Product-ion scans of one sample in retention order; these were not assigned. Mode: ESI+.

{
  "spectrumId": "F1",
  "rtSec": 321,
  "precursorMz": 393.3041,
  "mzs": [102.0395, 123.0801, 123.1154, 126.0528, 127.0551, 147.0784, 149.0984, 163.1134, 195.0949, 213.1514, 232.9193, 240.0975, 268.2615, 290.2397, 290.2673, 290.8976, 291.0129, 315.1088, 324.9202, 333.0002, 335.2942, 336.2986, 347.1946, 376.3334, 388.1446, 391.2212, 391.3510, 393.3073],
  "intensities": [24, 16, 25, 22, 19, 21, 14, 22, 20, 14, 13, 18, 33, 33, 29, 14, 11, 18, 15, 21, 14, 18, 16, 19, 12, 12, 25, 100]
}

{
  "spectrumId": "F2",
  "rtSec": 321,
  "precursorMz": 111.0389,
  "mzs": [87.0013, 96.0086, 99.0114, 109.0395],
  "intensities": [75, 83, 100, 94]
}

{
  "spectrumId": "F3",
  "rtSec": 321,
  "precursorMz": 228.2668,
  "mzs": [83.0277, 104.9253, 133.8434, 149.0558, 158.9586, 195.1365, 209.1535, 211.0264, 226.0742, 228.2653],
  "intensities": [17, 23, 23, 27, 28, 25, 28, 25, 27, 100]
}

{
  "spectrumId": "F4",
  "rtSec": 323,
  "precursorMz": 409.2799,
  "mzs": [96.0494, 125.0929, 149.1273, 169.1575, 211.1185, 223.1392, 263.0811, 278.1722, 287.7592, 295.0928, 308.1565, 319.0269, 333.1775, 352.1979, 360.8649, 372.2140, 375.2115, 383.2015, 391.1342, 395.3088, 409.2742],
  "intensities": [30, 31, 20, 26, 20, 14, 30, 29, 27, 13, 22, 28, 26, 23, 28, 16, 28, 36, 29, 31, 100]
}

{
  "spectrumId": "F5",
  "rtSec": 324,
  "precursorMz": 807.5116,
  "mzs": [126.0508, 177.0506, 229.1390, 268.2720, 297.1796, 314.2726, 341.1789, 351.2546, 357.0195, 364.1844, 373.1773, 393.3038, 394.3187, 395.1705, 445.4195, 500.9060, 523.2945, 543.3282, 555.2789, 577.3565, 620.6864, 631.0258, 682.3098, 691.2601, 691.3855, 747.3220, 757.3877, 768.2369],
  "intensities": [52, 39, 71, 43, 41, 44, 33, 32, 38, 35, 35, 100, 63, 36, 32, 34, 52, 38, 33, 38, 37, 38, 40, 39, 37, 36, 38, 33]
}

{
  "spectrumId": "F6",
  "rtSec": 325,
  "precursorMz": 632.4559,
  "mzs": [87.0420, 89.0594, 91.0715, 113.1312, 117.0940, 133.1083, 136.1414, 177.1114, 203.1452, 227.2022, 251.1255, 261.9507, 293.1394, 346.8795, 365.1222, 414.8568, 437.0307, 441.1254, 503.2983, 525.9630, 575.1902, 593.1888, 611.1353, 615.3542, 615.4327, 617.4439, 629.3320, 632.4617],
  "intensities": [53, 36, 34, 35, 56, 47, 39, 56, 40, 38, 33, 34, 43, 33, 37, 34, 34, 69, 42, 37, 43, 38, 38, 40, 37, 46, 47, 100]
}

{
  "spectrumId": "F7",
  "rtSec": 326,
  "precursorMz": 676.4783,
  "mzs": [89.0641, 97.0985, 133.0860, 171.1127, 177.1134, 177.1327, 179.1269, 221.1335, 249.1730, 292.9590, 295.1613, 307.1489, 307.1907, 329.1620, 335.1873, 338.9209, 343.2237, 356.8957, 397.2204, 414.1971, 435.2040, 527.3818, 572.3093, 611.1254, 620.2856, 623.3342, 639.4133, 676.4828],
  "intensities": [35, 38, 100, 41, 44, 41, 45, 38, 47, 32, 31, 29, 37, 31, 35, 33, 36, 35, 32, 37, 31, 45, 30, 41, 35, 30, 46, 93]
}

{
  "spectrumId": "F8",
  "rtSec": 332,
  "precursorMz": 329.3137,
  "mzs": [130.1185, 149.0595, 173.1078, 195.1058, 195.1280, 226.8877, 231.2020, 264.3273, 268.1939, 268.2628, 268.8650, 269.2629, 271.2335, 275.1897, 290.8736, 295.2466, 307.1315, 311.7088, 329.3110],
  "intensities": [17, 24, 19, 13, 21, 18, 5, 13, 16, 98, 12, 22, 13, 12, 15, 20, 15, 5, 100]
}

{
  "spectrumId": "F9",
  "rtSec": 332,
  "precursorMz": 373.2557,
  "mzs": [133.0808, 136.9219, 175.0329, 185.0941, 202.0982, 215.1819, 242.9054, 256.9077, 268.2593, 269.2694, 270.2751, 271.2368, 287.1089, 287.9550, 294.2262, 328.0881, 328.9492, 341.7227, 357.1474, 371.2712, 371.3279, 373.2535],
  "intensities": [34, 40, 22, 37, 20, 7, 22, 27, 100, 40, 28, 10, 25, 19, 28, 17, 27, 11, 31, 23, 21, 60]
}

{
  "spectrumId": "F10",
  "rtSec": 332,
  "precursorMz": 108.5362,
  "mzs": [98.5107, 100.2043],
  "intensities": [100, 22]
}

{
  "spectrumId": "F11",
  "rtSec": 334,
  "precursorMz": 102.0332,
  "mzs": [88.0222, 90.5241, 97.0280, 99.5318],
  "intensities": [100, 9, 60, 51]
}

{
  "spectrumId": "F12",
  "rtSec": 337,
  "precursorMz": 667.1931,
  "mzs": [89.0550, 124.0815, 125.0600, 132.9849, 142.9326, 151.0983, 153.0521, 183.1013, 209.1309, 218.9285, 228.1298, 285.2131, 288.9451, 309.2019, 337.1045, 340.8901, 350.8722, 353.0782, 354.0781, 372.0926, 408.8510, 426.3017, 528.4706, 597.3715, 612.3812, 631.3826, 664.2637, 665.4324],
  "intensities": [11, 10, 11, 9, 11, 14, 15, 8, 10, 14, 12, 8, 8, 9, 30, 11, 11, 100, 16, 19, 13, 12, 14, 8, 9, 9, 9, 10]
}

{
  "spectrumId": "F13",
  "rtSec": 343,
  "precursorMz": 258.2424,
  "mzs": [76.0771, 110.0988, 149.0888, 184.9268, 216.8302, 224.0673, 240.2210, 242.1846],
  "intensities": [100, 44, 66, 42, 55, 64, 65, 31]
}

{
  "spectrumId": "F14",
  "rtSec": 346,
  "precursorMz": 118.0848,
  "mzs": [100.0216, 106.0238, 118.0872],
  "intensities": [16, 11, 100]
}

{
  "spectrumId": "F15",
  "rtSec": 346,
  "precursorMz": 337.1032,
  "mzs": [82.0291, 99.0458, 137.0944, 142.1327, 150.9980, 151.1128, 179.1044, 191.8544, 193.1204, 211.1682, 237.1100, 264.2375, 270.8545, 273.1856, 279.9430, 300.2521, 319.1841, 335.2063],
  "intensities": [53, 86, 52, 56, 59, 77, 70, 30, 41, 53, 100, 63, 41, 69, 48, 57, 73, 48]
}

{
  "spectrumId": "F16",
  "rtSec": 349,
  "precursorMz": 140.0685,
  "mzs": [80.9469, 85.9660, 102.9710, 121.0420, 140.0660],
  "intensities": [55, 46, 76, 33, 100]
}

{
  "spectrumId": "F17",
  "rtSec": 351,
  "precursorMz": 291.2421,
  "mzs": [81.0704, 87.0632, 91.0526, 93.0645, 98.0943, 109.0976, 109.1267, 115.0892, 123.0823, 123.1138, 135.1188, 138.1366, 142.1028, 143.1058, 147.1210, 149.1310, 155.1246, 167.1212, 174.1006, 175.1506, 209.1637, 211.1852, 221.2105, 231.2116, 235.1870, 237.2259, 248.2388, 291.2425],
  "intensities": [18, 12, 9, 9, 17, 11, 10, 14, 10, 10, 11, 10, 19, 10, 13, 13, 10, 11, 12, 17, 11, 9, 10, 21, 18, 25, 13, 100]
}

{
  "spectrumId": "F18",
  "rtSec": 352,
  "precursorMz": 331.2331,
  "mzs": [83.0196, 83.0857, 114.0869, 135.0004, 149.0582, 173.1236, 175.0990, 203.0688, 207.1286, 230.9785, 267.2541, 271.2008, 272.2045, 272.3348, 273.2016, 273.2377, 274.1652, 278.0531, 279.2258, 284.9674, 285.8473, 313.1884, 316.1824, 316.2566, 329.1514, 329.1838, 329.3534, 331.2284],
  "intensities": [14, 15, 15, 13, 25, 13, 13, 11, 16, 14, 11, 100, 37, 12, 12, 12, 14, 10, 17, 12, 8, 6, 10, 8, 8, 14, 10, 19]
}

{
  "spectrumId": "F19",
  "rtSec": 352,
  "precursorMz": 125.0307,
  "mzs": [88.9573, 125.0297],
  "intensities": [72, 100]
}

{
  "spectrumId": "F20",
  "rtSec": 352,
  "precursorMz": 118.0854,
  "mzs": [109.1869, 118.0867],
  "intensities": [18, 100]
}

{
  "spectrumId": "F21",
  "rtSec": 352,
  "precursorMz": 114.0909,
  "mzs": [82.5646, 88.6089],
  "intensities": [100, 62]
}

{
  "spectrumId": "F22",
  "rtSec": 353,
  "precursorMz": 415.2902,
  "mzs": [97.0672, 184.1380, 191.1471, 196.8620, 200.1727, 269.1162, 270.9914, 273.1490, 278.8792, 319.2843, 320.2926, 321.2040, 331.2357, 332.2496, 355.2563, 356.2588, 357.2453, 362.7029, 371.2217, 377.1475, 399.1684, 413.2673],
  "intensities": [48, 17, 43, 50, 24, 26, 17, 17, 30, 34, 27, 41, 44, 29, 100, 45, 37, 13, 64, 8, 39, 36]
}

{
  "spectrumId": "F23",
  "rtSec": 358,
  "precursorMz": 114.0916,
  "mzs": [113.4848, 114.0919, 114.2910, 114.5589, 114.5781],
  "intensities": [19, 100, 13, 7, 7]
}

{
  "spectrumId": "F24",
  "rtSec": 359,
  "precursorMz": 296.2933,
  "mzs": [90.9730, 108.9296, 115.0744, 179.1123, 195.1061, 205.2021, 260.7877, 294.2096, 296.2896],
  "intensities": [43, 11, 5, 30, 22, 25, 4, 12, 100]
}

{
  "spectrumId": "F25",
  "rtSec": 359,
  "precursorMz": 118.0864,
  "mzs": [101.0600, 118.0861],
  "intensities": [15, 100]
}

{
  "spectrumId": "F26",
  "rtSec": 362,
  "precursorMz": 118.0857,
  "mzs": [117.7491, 117.9110, 118.0873, 118.1097, 118.3734],
  "intensities": [8, 12, 100, 19, 4]
}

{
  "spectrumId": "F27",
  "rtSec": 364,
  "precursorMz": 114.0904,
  "mzs": [114.0912, 114.1147, 114.1508, 114.1720, 114.2357],
  "intensities": [100, 22, 9, 9, 14]
}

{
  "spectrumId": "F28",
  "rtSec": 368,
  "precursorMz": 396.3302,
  "mzs": [89.0573, 132.9869, 133.0828, 134.0849, 141.1695, 185.1943, 196.1263, 214.9837, 229.2114, 230.2238, 239.1434, 259.9758, 273.2311, 275.2228, 278.8958, 288.9748, 296.2920, 297.2313, 297.2587, 306.8878, 341.2050, 349.2050, 353.1988, 378.2021, 379.3002, 380.3025, 394.3019, 396.3296],
  "intensities": [33, 24, 15, 18, 20, 13, 14, 15, 26, 14, 19, 13, 19, 32, 13, 23, 35, 19, 20, 22, 20, 17, 15, 15, 100, 35, 13, 42]
}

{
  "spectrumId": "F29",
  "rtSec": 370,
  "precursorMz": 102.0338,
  "mzs": [88.0211, 90.0199, 97.0301],
  "intensities": [100, 61, 91]
}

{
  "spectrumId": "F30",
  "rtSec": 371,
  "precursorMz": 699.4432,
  "mzs": [89.0586, 135.0744, 146.0892, 154.0939, 167.1085, 187.1310, 195.1033, 221.1190, 235.1577, 255.2411, 274.8802, 281.2448, 292.1944, 326.2188, 356.2805, 357.1666, 377.2095, 428.8866, 457.2113, 502.1267, 558.9962, 600.4796, 601.3321, 605.4062, 645.6021, 663.4103, 667.3710, 699.4427],
  "intensities": [21, 17, 24, 20, 19, 19, 22, 22, 29, 28, 21, 19, 19, 18, 23, 27, 19, 19, 17, 21, 22, 34, 19, 19, 18, 21, 23, 100]
}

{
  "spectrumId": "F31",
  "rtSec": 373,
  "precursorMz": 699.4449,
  "mzs": [89.0605, 133.0833, 178.1106, 212.1311, 227.1998, 235.1333, 245.1386, 255.2442, 257.2299, 281.2481, 289.9288, 311.0392, 331.1889, 424.9435, 451.3134, 494.2508, 523.1180, 527.8528, 548.5640, 553.0897, 568.7867, 572.2530, 602.4489, 639.5398, 641.3459, 694.7610, 697.4672, 699.4418],
  "intensities": [29, 26, 21, 28, 59, 19, 19, 22, 24, 19, 21, 22, 22, 29, 19, 22, 19, 19, 32, 30, 19, 21, 24, 29, 19, 24, 20, 100]
}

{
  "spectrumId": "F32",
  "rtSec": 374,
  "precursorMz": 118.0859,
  "mzs": [100.0235, 109.5486, 109.6445, 118.0890],
  "intensities": [28, 14, 16, 100]
}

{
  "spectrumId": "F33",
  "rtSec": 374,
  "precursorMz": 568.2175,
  "mzs": [90.9920, 122.0634, 149.0596, 193.0882, 224.1476, 227.1936, 244.1250, 255.1491, 301.2172, 305.1945, 327.1891, 341.1024, 342.0872, 348.2143, 382.2029, 433.2454, 487.3403, 487.3695, 487.4201, 488.3539, 502.2695, 504.3880, 505.9429, 519.1157, 529.8967, 557.3291, 565.0937, 565.3714],
  "intensities": [30, 42, 96, 69, 41, 57, 31, 29, 27, 24, 23, 100, 27, 29, 37, 29, 75, 56, 24, 49, 25, 24, 49, 31, 25, 44, 28, 31]
}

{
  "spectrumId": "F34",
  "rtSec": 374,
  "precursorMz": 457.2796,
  "mzs": [112.0683, 113.1272, 133.0788, 198.1334, 222.9764, 233.1228, 279.8796, 280.2256, 285.1993, 339.1704, 367.2570, 377.3262, 378.3341, 381.3134, 386.7675, 391.1901, 393.1467, 402.3127, 410.4598, 417.9812, 420.1381, 431.0675, 433.1874, 434.1893, 442.2041, 453.1695, 455.1819, 455.3601],
  "intensities": [85, 67, 77, 97, 60, 53, 67, 81, 63, 55, 77, 100, 86, 55, 71, 63, 65, 55, 50, 58, 50, 68, 46, 45, 62, 63, 50, 51]
}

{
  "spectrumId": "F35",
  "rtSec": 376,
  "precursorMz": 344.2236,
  "mzs": [80.9470, 105.0302, 109.0956, 115.9761, 148.1364, 163.0771, 163.1033, 173.1264, 177.0140, 181.0838, 217.1346, 218.9046, 252.1950, 253.0260, 269.1394, 283.1283, 297.2865, 303.2493, 307.2226, 311.2322, 327.0848, 327.2070, 339.2180],
  "intensities": [43, 23, 34, 35, 20, 100, 29, 53, 36, 31, 27, 36, 9, 39, 45, 11, 23, 28, 28, 34, 26, 29, 39]
}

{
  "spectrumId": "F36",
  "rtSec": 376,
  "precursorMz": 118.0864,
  "mzs": [88.5080, 118.0870],
  "intensities": [26, 100]
}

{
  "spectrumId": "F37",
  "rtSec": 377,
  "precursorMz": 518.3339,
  "mzs": [155.1000, 166.0899, 171.0557, 177.1092, 196.1237, 213.0413, 221.1368, 228.1685, 239.1464, 263.1107, 281.1215, 295.1890, 343.2095, 371.1646, 413.1909, 417.2823, 421.3498, 421.3898, 422.3499, 438.3819, 439.3934, 477.0086, 481.2120, 483.2113, 491.2018, 501.3285, 501.3742, 503.2277],
  "intensities": [39, 39, 43, 36, 36, 25, 40, 43, 100, 33, 32, 31, 30, 34, 36, 36, 75, 52, 45, 41, 40, 41, 34, 31, 29, 27, 29, 28]
}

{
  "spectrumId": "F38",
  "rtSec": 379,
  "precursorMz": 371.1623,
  "mzs": [107.0558, 167.1085, 186.0476, 187.1392, 198.9316, 227.2026, 230.1456, 245.7584, 268.2603, 282.1323, 283.0948, 283.2520, 295.2300, 310.3140, 329.1842, 357.2456, 369.1871, 371.1591],
  "intensities": [28, 27, 16, 35, 27, 39, 25, 42, 57, 23, 40, 30, 16, 22, 20, 30, 24, 100]
}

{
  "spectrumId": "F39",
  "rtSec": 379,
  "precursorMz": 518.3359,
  "mzs": [89.0605, 108.0868, 113.1357, 127.1426, 150.9661, 177.1198, 183.1118, 187.0250, 195.1255, 196.1293, 227.2385, 270.1807, 277.1856, 294.2096, 301.1688, 324.1468, 355.1671, 371.1655, 409.1317, 421.3515, 422.2268, 422.3678, 437.2807, 438.3731, 440.3791, 441.3892, 460.2259, 507.9944],
  "intensities": [31, 23, 32, 24, 31, 27, 23, 21, 26, 24, 30, 34, 21, 23, 25, 27, 22, 25, 22, 92, 23, 47, 25, 100, 21, 22, 21, 25]
}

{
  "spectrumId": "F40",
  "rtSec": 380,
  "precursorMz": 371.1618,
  "mzs": [106.8873, 203.1740, 229.1276, 261.0576, 268.2662, 305.0211, 317.1735, 337.1965, 345.6596, 368.4353, 369.1645, 369.2027, 371.1586],
  "intensities": [27, 29, 13, 28, 37, 20, 22, 17, 21, 23, 19, 40, 100]
}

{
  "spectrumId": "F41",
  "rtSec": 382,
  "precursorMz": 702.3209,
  "mzs": [105.0373, 140.0639, 147.0735, 163.0785, 189.1050, 211.1275, 217.1198, 227.1365, 234.1375, 343.1555, 352.7544, 356.3029, 369.2098, 459.0961, 498.1652, 505.1066, 575.4052, 605.4238, 619.4578, 638.4490, 654.3087, 685.4246, 691.9615, 692.9554, 694.9349, 699.4176, 700.4011, 700.4432],
  "intensities": [66, 37, 34, 75, 33, 34, 46, 49, 50, 100, 38, 35, 35, 38, 33, 35, 41, 39, 39, 61, 39, 33, 37, 57, 34, 49, 39, 62]
}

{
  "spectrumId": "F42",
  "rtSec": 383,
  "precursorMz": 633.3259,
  "mzs": [91.0697, 132.1126, 147.0832, 191.1389, 200.1221, 239.0882, 243.1164, 293.1805, 295.1751, 326.3048, 331.1598, 343.2166, 349.2052, 365.1301, 383.2526, 430.9597, 470.8887, 496.2148, 496.5780, 513.3113, 513.3937, 537.9301, 549.1273, 570.3426, 579.7911, 629.3896, 631.3911, 633.3297],
  "intensities": [27, 22, 23, 22, 24, 24, 25, 18, 28, 19, 17, 22, 25, 22, 28, 26, 21, 29, 27, 18, 18, 20, 20, 18, 19, 26, 22, 100]
}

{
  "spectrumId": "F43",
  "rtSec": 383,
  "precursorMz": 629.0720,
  "mzs": [89.0605, 98.9744, 133.0878, 181.1585, 184.9023, 215.1383, 227.2084, 273.2214, 291.2265, 299.1916, 309.2221, 321.0937, 331.2141, 416.3121, 419.3719, 420.8837, 437.3261, 444.3383, 453.2453, 465.3617, 483.8274, 496.2370, 513.1176, 513.4104, 531.4349, 545.0818, 586.0836, 626.4755],
  "intensities": [80, 54, 100, 54, 52, 54, 53, 56, 59, 61, 69, 68, 52, 63, 78, 66, 59, 60, 74, 71, 84, 62, 63, 60, 60, 59, 74, 68]
}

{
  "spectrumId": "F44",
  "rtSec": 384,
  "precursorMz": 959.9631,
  "mzs": [87.0534, 123.0847, 191.1006, 317.1416, 341.1908, 368.2598, 371.1728, 382.2691, 389.2307, 390.1608, 412.2946, 466.3793, 531.2573, 576.3029, 589.2843, 590.2933, 597.3613, 655.3983, 671.2391, 777.2853, 816.0152, 831.1047, 847.4259, 891.1649, 923.2880, 939.9011, 958.0278, 959.9630],
  "intensities": [44, 40, 53, 44, 44, 39, 45, 44, 39, 41, 38, 42, 38, 38, 37, 39, 62, 37, 38, 37, 53, 50, 42, 44, 39, 52, 56, 100]
}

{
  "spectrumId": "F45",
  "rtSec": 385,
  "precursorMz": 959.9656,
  "mzs": [89.0587, 305.1634, 355.9882, 370.2118, 373.1552, 409.1924, 468.7091, 484.8912, 540.1139, 588.2184, 589.2795, 596.7395, 619.2946, 623.0527, 630.7578, 643.2257, 645.4056, 663.1364, 699.3607, 794.4777, 846.4887, 849.7076, 887.4124, 904.2389, 912.3151, 924.2790, 955.2978, 959.9683],
  "intensities": [33, 40, 35, 28, 36, 25, 31, 31, 31, 41, 26, 32, 26, 45, 27, 29, 26, 28, 31, 30, 31, 27, 27, 25, 33, 28, 30, 100]
}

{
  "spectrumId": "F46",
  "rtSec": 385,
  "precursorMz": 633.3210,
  "mzs": [157.0795, 237.0671, 241.2111, 245.2197, 266.1637, 296.1600, 309.2187, 401.1175, 411.2942, 429.2659, 433.0470, 508.3472, 513.3773, 514.3777, 553.3754, 553.4175, 555.3811, 579.2847, 586.7247, 587.2737, 589.3230, 597.4099, 604.8281, 614.1431, 616.3176, 625.9391, 627.4221, 633.3216],
  "intensities": [17, 17, 27, 19, 20, 15, 19, 18, 17, 24, 16, 20, 28, 21, 15, 17, 16, 16, 16, 16, 16, 18, 17, 16, 16, 19, 18, 100]
}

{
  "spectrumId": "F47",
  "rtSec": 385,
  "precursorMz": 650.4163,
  "mzs": [89.0550, 90.0690, 133.0883, 161.1165, 177.1157, 183.0985, 183.2007, 188.1469, 197.1190, 221.1310, 227.9465, 238.8734, 283.8079, 284.1785, 298.0240, 352.3070, 352.7437, 371.1572, 371.2338, 407.2885, 421.2392, 445.3074, 525.2987, 570.4621, 571.4537, 588.8019, 590.2950, 636.4523],
  "intensities": [31, 38, 55, 32, 58, 30, 39, 32, 46, 53, 29, 32, 32, 45, 35, 30, 32, 42, 30, 29, 46, 45, 33, 100, 98, 37, 39, 30]
}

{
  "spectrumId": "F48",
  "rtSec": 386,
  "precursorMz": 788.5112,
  "mzs": [113.0490, 117.0620, 125.0932, 133.0834, 161.0963, 175.0859, 195.1146, 227.1967, 228.8358, 235.9115, 371.1599, 463.8712, 479.2084, 566.3577, 582.9171, 587.2979, 591.2646, 711.0752, 719.3529, 721.3698, 722.3525, 723.4411, 736.3865, 772.5042, 778.0227, 782.9822, 786.4238, 788.5024],
  "intensities": [28, 30, 19, 26, 28, 18, 24, 24, 17, 19, 19, 22, 23, 29, 21, 24, 26, 19, 25, 26, 22, 19, 18, 20, 23, 20, 21, 100]
}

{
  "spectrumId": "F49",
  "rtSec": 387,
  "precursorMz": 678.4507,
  "mzs": [87.0478, 107.0806, 133.0831, 146.1013, 155.1099, 156.1863, 173.1003, 187.1366, 188.0978, 239.1419, 247.2142, 252.1603, 291.2251, 315.9107, 381.4494, 383.7397, 440.3751, 456.8674, 471.2301, 558.4006, 597.4449, 600.4628, 604.7643, 669.9332, 669.9778, 670.9288, 676.1254, 678.4554],
  "intensities": [44, 46, 48, 56, 71, 54, 42, 43, 45, 46, 50, 47, 41, 45, 61, 41, 46, 51, 46, 47, 41, 46, 56, 44, 41, 48, 45, 100]
}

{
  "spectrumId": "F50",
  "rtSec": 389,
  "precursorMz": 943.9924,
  "mzs": [140.0759, 151.1445, 153.2020, 170.1029, 197.1581, 223.1458, 255.2191, 298.9135, 312.2959, 361.2511, 376.8046, 379.1738, 403.0987, 416.2274, 423.1712, 510.1730, 529.7687, 540.7239, 545.8115, 619.7820, 706.3967, 741.8722, 748.9660, 819.7732, 887.2999, 896.4426, 897.5917, 940.5107],
  "intensities": [84, 67, 77, 66, 95, 73, 100, 59, 59, 58, 63, 66, 58, 79, 78, 70, 58, 88, 85, 62, 58, 68, 59, 67, 77, 64, 86, 71]
}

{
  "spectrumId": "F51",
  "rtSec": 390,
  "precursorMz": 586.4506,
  "mzs": [89.0567, 99.1213, 111.1169, 164.1611, 193.1229, 199.2093, 211.1362, 243.1630, 277.1359, 291.2301, 293.2147, 308.2652, 381.2434, 383.2411, 525.3893, 526.3969, 539.3698, 543.0975, 544.2377, 547.2006, 564.2963, 568.4075, 569.4163, 570.4438, 581.8837, 582.3792, 584.4438, 586.4449],
  "intensities": [40, 32, 43, 49, 46, 32, 28, 43, 50, 34, 30, 28, 30, 32, 31, 36, 30, 30, 46, 41, 32, 35, 36, 43, 35, 36, 34, 100]
}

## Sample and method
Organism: Homo sapiens
Acquired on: maXis
Time: week 0.5
Material: skin swab, Arm
Method: C18 positive ESI, maXis Q-TOF
Treatment: personal products before study
Clinical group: healthy
Study: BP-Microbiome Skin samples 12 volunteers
